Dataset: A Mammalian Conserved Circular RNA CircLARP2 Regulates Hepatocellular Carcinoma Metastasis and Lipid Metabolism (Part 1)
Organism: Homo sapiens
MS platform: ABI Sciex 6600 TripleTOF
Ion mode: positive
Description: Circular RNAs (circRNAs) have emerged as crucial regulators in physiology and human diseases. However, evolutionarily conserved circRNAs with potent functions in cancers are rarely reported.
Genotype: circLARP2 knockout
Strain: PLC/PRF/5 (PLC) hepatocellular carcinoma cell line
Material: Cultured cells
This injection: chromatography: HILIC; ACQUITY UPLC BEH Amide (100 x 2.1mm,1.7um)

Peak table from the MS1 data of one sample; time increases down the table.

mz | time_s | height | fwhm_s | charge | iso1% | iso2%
306.263 | 99 | 1.2e4 | 16 | 1 | 19 | -
485.500 | 99 | 7.8e3 | 7 | 1 | 36 | -
84.044 | 99 | 4.2e3 | 16 | - | - | -
415.252 | 100 | 1.2e4 | 20 | - | - | -
437.232 | 100 | 2.6e3 | 5 | - | - | -
357.066 | 101 | 3.6e3 | 5 | - | - | -
272.291 | 101 | 3.1e3 | 10 | - | - | -
172.084 | 101 | 3.0e3 | 27 | - | - | -
453.205 | 101 | 2.5e3 | 9 | - | - | -
61.039 | 101 | 2.1e4 | 10 | - | - | -
359.132 | 101 | 4.0e3 | 16 | 1 | 26 | -
111.055 | 103 | 1.3e4 | 78 | - | - | -
774.540 | 103 | 2.9e3 | 33 | - | - | -
161.092 | 104 | 1.2e4 | 16 | - | - | -
145.072 | 104 | 3.4e3 | 4 | - | - | -
242.284 | 104 | 3.2e3 | 6 | - | - | -
116.070 | 104 | 2.7e3 | 29 | - | - | -
221.091 | 105 | 2.8e3 | 43 | - | - | -
130.064 | 106 | 1.3e4 | 63 | - | - | -
790.569 | 106 | 8.8e3 | 26 | 1 | 51 | -
459.277 | 106 | 5.8e3 | 12 | - | - | -
207.122 | 106 | 2.6e3 | 20 | - | - | -
330.243 | 106 | 2.6e3 | 19 | - | - | -
267.144 | 107 | 2.0e4 | 19 | - | - | -
244.261 | 107 | 6.7e3 | 9 | 1 | 28 | -
205.086 | 107 | 2.7e3 | 11 | - | - | -
725.550 | 107 | 2.6e3 | 9 | - | - | -
81.044 | 107 | 2.5e3 | 61 | - | - | -
135.063 | 107 | 4.1e3 | 25 | - | - | -
833.583 | 107 | 3.1e3 | 24 | - | - | -
214.251 | 109 | 3.9e3 | 7 | 1 | 16 | -
74.060 | 109 | 1.6e4 | 10 | - | - | -
834.594 | 109 | 5.3e3 | 22 | - | - | -
145.075 | 109 | 3.3e3 | 31 | - | - | -
246.205 | 110 | 6.6e3 | 10 | 1 | 22 | -
153.073 | 111 | 1.1e4 | 27 | - | - | -
748.526 | 111 | 9.9e3 | 27 | - | - | -
268.146 | 111 | 3.2e3 | 23 | - | - | -
300.289 | 112 | 1.8e4 | 6 | 1 | 22 | -
832.580 | 112 | 5.9e3 | 23 | - | - | -
348.310 | 112 | 2.3e3 | 8 | - | - | -
227.182 | 113 | 2.9e3 | 17 | - | - | -
280.261 | 114 | 5.5e3 | 6 | 1 | 27 | -
332.331 | 114 | 2.7e3 | 8 | - | - | -
806.565 | 114 | 1.6e4 | 19 | 1 | 50 | -
724.523 | 114 | 4.6e3 | 28 | - | - | -
314.341 | 114 | 2.7e3 | 19 | - | - | -
503.302 | 114 | 2.4e3 | 16 | 1 | 32 | -
226.180 | 115 | 1.9e4 | 13 | - | - | -
244.190 | 115 | 4.9e3 | 15 | 1 | 18 | -
266.171 | 115 | 2.7e3 | 17 | - | - | -
520.330 | 116 | 2.1e4 | 11 | 1 | 25 | -
304.298 | 116 | 7.6e3 | 6 | 1 | 21 | -
369.131 | 116 | 5.1e3 | 20 | - | - | -
771.603 | 116 | 3.5e3 | 22 | - | - | -
804.547 | 116 | 2.4e3 | 21 | - | - | -
312.361 | 117 | 5.4e3 | 5 | 1 | 28 | -
254.246 | 117 | 3.5e3 | 6 | 1 | 24 | -
809.583 | 117 | 7.3e3 | 25 | - | - | -
814.627 | 117 | 5.3e3 | 17 | - | - | -
764.522 | 118 | 2.8e3 | 10 | - | - | -
284.329 | 119 | 1.3e4 | 5 | 1 | 23 | -
796.610 | 119 | 2.4e3 | 24 | - | - | -
811.598 | 119 | 3.0e3 | 27 | - | - | -
246.239 | 121 | 2.8e3 | 12 | - | - | -
334.293 | 121 | 2.6e3 | 10 | - | - | -
742.570 | 121 | 4.6e3 | 15 | 1 | 51 | -
702.540 | 122 | 2.6e3 | 10 | - | - | -
267.127 | 123 | 1.4e4 | 12 | - | - | -
780.547 | 123 | 9.0e3 | 27 | - | - | -
272.290 | 123 | 3.8e3 | 5 | 1 | 20 | -
705.577 | 123 | 2.8e3 | 58 | - | - | -
292.135 | 124 | 2.3e3 | 10 | - | - | -
564.355 | 124 | 1.4e4 | 10 | 1 | 32 | 7
772.582 | 124 | 1.1e4 | 19 | 1 | 60 | -
730.535 | 125 | 1.7e4 | 14 | - | - | -
233.172 | 125 | 4.1e3 | 49 | - | - | -
268.129 | 125 | 2.3e3 | 12 | - | - | -
740.516 | 126 | 3.2e3 | 26 | - | - | -
157.075 | 126 | 2.4e3 | 15 | - | - | -
774.595 | 126 | 9.2e3 | 21 | - | - | -
720.550 | 126 | 4.9e3 | 14 | - | - | -
400.339 | 126 | 4.8e3 | 37 | 1 | 29 | -
702.553 | 126 | 3.1e3 | 16 | - | - | -
791.574 | 126 | 2.7e3 | 6 | - | - | -
309.325 | 128 | 3.2e3 | 3 | - | - | -
194.067 | 128 | 3.1e3 | 12 | - | - | -
398.324 | 128 | 2.4e3 | 26 | - | - | -
754.531 | 128 | 1.2e4 | 18 | 1 | 49 | -
731.538 | 128 | 8.1e3 | 13 | - | - | -
603.531 | 128 | 6.3e3 | 29 | - | - | -
748.575 | 128 | 5.0e3 | 13 | - | - | -
770.504 | 128 | 4.3e3 | 14 | - | - | -
139.097 | 128 | 4.1e3 | 12 | - | - | -
692.552 | 128 | 3.2e3 | 12 | 1 | 39 | -
292.178 | 128 | 3.0e3 | 10 | - | - | -
764.518 | 128 | 2.5e3 | 8 | - | - | -
704.520 | 129 | 1.5e4 | 10 | 1 | 41 | -
387.264 | 129 | 4.9e3 | 14 | 1 | 37 | -
577.515 | 129 | 4.9e3 | 23 | - | - | -
137.045 | 129 | 4.8e3 | 10 | - | - | -
575.500 | 129 | 4.0e3 | 21 | 1 | 41 | -
701.555 | 129 | 3.4e3 | 62 | - | - | -
173.070 | 129 | 2.8e3 | 16 | - | - | -
728.515 | 129 | 2.7e3 | 10 | 1 | 47 | -
132.044 | 129 | 2.7e3 | 11 | - | - | -
251.079 | 129 | 2.5e3 | 6 | - | - | -
708.542 | 129 | 2.5e3 | 8 | - | - | -
124.086 | 130 | 7.4e3 | 53 | - | - | -
281.295 | 130 | 7.2e3 | 4 | - | - | -
144.174 | 130 | 4.3e3 | 6 | - | - | -
675.539 | 130 | 3.1e3 | 62 | - | - | -
608.381 | 130 | 1.0e4 | 10 | 1 | 35 | 11
256.297 | 130 | 6.4e3 | 6 | - | - | -
281.292 | 130 | 6.3e3 | 6 | - | - | -
303.172 | 131 | 6.9e3 | 22 | - | - | -
246.152 | 131 | 5.7e3 | 17 | - | - | -
314.339 | 132 | 1.6e4 | 4 | 1 | 19 | -
312.326 | 132 | 8.5e3 | 6 | - | - | -
678.507 | 132 | 5.5e3 | 8 | 1 | 50 | -
283.137 | 132 | 3.3e3 | 12 | - | - | -
312.324 | 132 | 8.4e3 | 5 | 1 | 24 | -
236.077 | 132 | 2.8e3 | 11 | - | - | -
549.483 | 132 | 2.4e3 | 18 | - | - | -
282.119 | 133 | 1.2e4 | 9 | - | - | -
228.268 | 133 | 9.2e3 | 4 | 1 | 13 | -
678.502 | 133 | 5.9e3 | 9 | 1 | 47 | -
373.060 | 134 | 5.0e3 | 8 | 1 | 33 | -
357.085 | 135 | 1.7e4 | 8 | 1 | 24 | 6
389.111 | 135 | 1.5e4 | 10 | 1 | 22 | 7
369.129 | 135 | 9.8e3 | 15 | 1 | 17 | -
405.085 | 135 | 4.5e3 | 10 | 1 | 22 | -
211.118 | 135 | 4.5e3 | 8 | - | - | -
114.037 | 135 | 4.2e3 | 10 | - | - | -
725.549 | 135 | 3.7e3 | 16 | - | - | -
568.336 | 135 | 2.9e3 | 12 | 1 | 41 | -
720.552 | 135 | 2.6e3 | 8 | - | - | -
272.293 | 136 | 8.7e3 | 4 | 1 | 20 | -
270.314 | 137 | 1.3e4 | 4 | 1 | 24 | -
200.236 | 137 | 6.6e3 | 5 | 1 | 14 | -
334.291 | 137 | 1.0e4 | 6 | 1 | 14 | -
652.408 | 137 | 6.4e3 | 8 | 1 | 35 | 9
838.568 | 137 | 3.1e3 | 4 | 1 | 51 | -
813.555 | 138 | 3.4e3 | 4 | - | - | -
846.629 | 138 | 3.4e3 | 6 | 1 | 50 | -
840.584 | 138 | 3.0e3 | 6 | 1 | 55 | -
242.283 | 139 | 1.3e4 | 4 | 1 | 16 | -
860.609 | 139 | 5.8e3 | 5 | 1 | 52 | -
814.566 | 139 | 4.8e3 | 3 | - | - | -
244.262 | 139 | 8.5e3 | 4 | - | - | -
854.563 | 139 | 3.8e3 | 4 | 1 | 51 | -
856.573 | 139 | 3.2e3 | 6 | - | - | -
764.554 | 140 | 1.2e4 | 5 | 1 | 52 | -
830.563 | 140 | 6.0e3 | 6 | 1 | 53 | -
862.624 | 140 | 4.9e3 | 6 | 1 | 50 | -
633.519 | 140 | 2.8e3 | 5 | 1 | 56 | -
836.611 | 141 | 1.7e4 | 6 | 1 | 43 | 23
804.550 | 141 | 1.3e4 | 4 | 1 | 51 | -
776.555 | 141 | 1.0e4 | 6 | 1 | 42 | -
775.546 | 141 | 7.2e3 | 7 | - | - | -
828.543 | 141 | 5.8e3 | 6 | 1 | 50 | -
235.119 | 141 | 3.2e3 | 8 | 1 | 15 | -
812.610 | 141 | 2.1e4 | 5 | 1 | 47 | -
385.270 | 141 | 1.4e4 | 5 | 1 | 24 | -
607.505 | 141 | 8.0e3 | 5 | 1 | 49 | -
508.277 | 141 | 4.4e3 | 6 | 1 | 34 | -
390.272 | 141 | 3.9e3 | 7 | - | - | -
214.253 | 141 | 2.5e3 | 3 | - | - | -
750.538 | 142 | 2.0e4 | 6 | 1 | 37 | -
800.608 | 142 | 1.1e4 | 7 | 1 | 58 | 26
364.259 | 142 | 9.3e3 | 5 | 1 | 19 | -
778.537 | 142 | 7.1e3 | 5 | 1 | 56 | -
752.549 | 142 | 6.6e3 | 11 | 1 | 38 | -
798.593 | 142 | 5.9e3 | 5 | 1 | 62 | -
609.520 | 142 | 3.6e3 | 7 | 1 | 45 | -
696.434 | 142 | 3.6e3 | 9 | 1 | 38 | -
258.107 | 142 | 2.8e3 | 16 | - | - | -
484.281 | 142 | 2.5e3 | 7 | 1 | 24 | -
724.523 | 143 | 1.6e4 | 6 | 1 | 44 | 27
583.505 | 143 | 4.5e3 | 7 | 1 | 38 | -
361.272 | 143 | 4.1e3 | 6 | 1 | 31 | -
387.284 | 143 | 3.5e3 | 5 | - | - | -
738.537 | 143 | 3.3e3 | 7 | 1 | 63 | -
714.536 | 143 | 2.8e3 | 8 | - | - | -
824.550 | 144 | 4.5e3 | 5 | 1 | 49 | 27
722.502 | 144 | 4.0e3 | 5 | 1 | 68 | -
784.146 | 144 | 2.9e3 | 7 | - | - | -
651.530 | 144 | 7.7e3 | 7 | 1 | 41 | 23
796.522 | 144 | 4.1e3 | 6 | 1 | 55 | -
785.156 | 144 | 2.5e3 | 7 | 1 | 42 | -
625.514 | 145 | 9.9e3 | 7 | 1 | 43 | -
798.537 | 145 | 9.4e3 | 18 | 1 | 57 | 30
649.515 | 145 | 6.6e3 | 6 | 1 | 53 | -
186.222 | 145 | 4.1e3 | 3 | - | - | -
791.540 | 145 | 3.7e3 | 3 | - | - | -
756.204 | 145 | 2.9e3 | 5 | 1 | 53 | -
764.512 | 145 | 1.1e4 | 3 | 1 | 36 | -
758.213 | 145 | 9.0e3 | 5 | 1 | 46 | 16
690.536 | 146 | 1.7e4 | 7 | - | - | -
766.534 | 146 | 1.3e4 | 9 | 1 | 54 | -
